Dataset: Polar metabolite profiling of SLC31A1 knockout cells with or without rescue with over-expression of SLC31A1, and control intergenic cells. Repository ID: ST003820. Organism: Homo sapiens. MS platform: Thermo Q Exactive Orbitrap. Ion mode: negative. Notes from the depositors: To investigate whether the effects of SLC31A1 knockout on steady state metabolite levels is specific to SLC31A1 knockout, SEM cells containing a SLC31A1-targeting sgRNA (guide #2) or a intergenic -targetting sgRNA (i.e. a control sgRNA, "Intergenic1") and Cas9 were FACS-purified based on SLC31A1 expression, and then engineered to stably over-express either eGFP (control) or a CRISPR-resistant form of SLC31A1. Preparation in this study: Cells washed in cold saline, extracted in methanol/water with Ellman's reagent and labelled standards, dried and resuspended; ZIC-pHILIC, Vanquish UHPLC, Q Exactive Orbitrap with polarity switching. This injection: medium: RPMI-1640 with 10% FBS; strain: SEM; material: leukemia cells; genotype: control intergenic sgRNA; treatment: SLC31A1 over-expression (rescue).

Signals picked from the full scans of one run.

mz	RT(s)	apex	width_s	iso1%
83.025	8	5.0e6	4	-
111.937	8	4.3e6	4	-
169.992	8	3.4e6	4	-
98.025	8	2.5e6	4	-
96.009	8	2.3e6	4	-
85.004	8	2.1e6	4	-
109.041	8	2.1e6	4	-
99.020	8	2.1e6	4	-
96.960	8	2.0e6	4	-
106.041	8	1.9e6	4	-
100.004	8	1.9e6	4	-
112.004	8	1.7e6	4	-
72.993	8	1.7e6	4	-
95.025	8	1.3e6	4	-
137.035	8	1.3e6	6	-
86.025	8	1.0e6	4	-
74.025	8	8.2e5	4	-
84.009	8	7.5e5	4	-
148.052	8	7.5e5	4	-
153.030	8	7.2e5	4	-
185.986	8	7.2e5	4	-
139.015	8	6.9e5	6	-
131.036	8	6.3e5	6	-
122.025	9	5.2e6	16	6
115.004	9	5.2e6	6	-
312.855	9	5.0e6	3	-
224.878	9	5.0e6	3	-
171.012	9	4.9e6	6	-
165.019	9	4.5e6	6	-
116.928	9	4.3e6	6	-
162.893	9	4.1e6	6	-
182.009	9	4.0e6	6	6
305.082	9	3.5e6	4	-
310.855	9	3.4e6	3	-
309.856	9	3.2e6	4	-
88.988	9	2.9e6	6	-
306.857	9	2.9e6	3	-
159.894	9	2.9e6	6	-
136.942	9	2.8e6	6	-
156.895	9	2.6e6	6	-
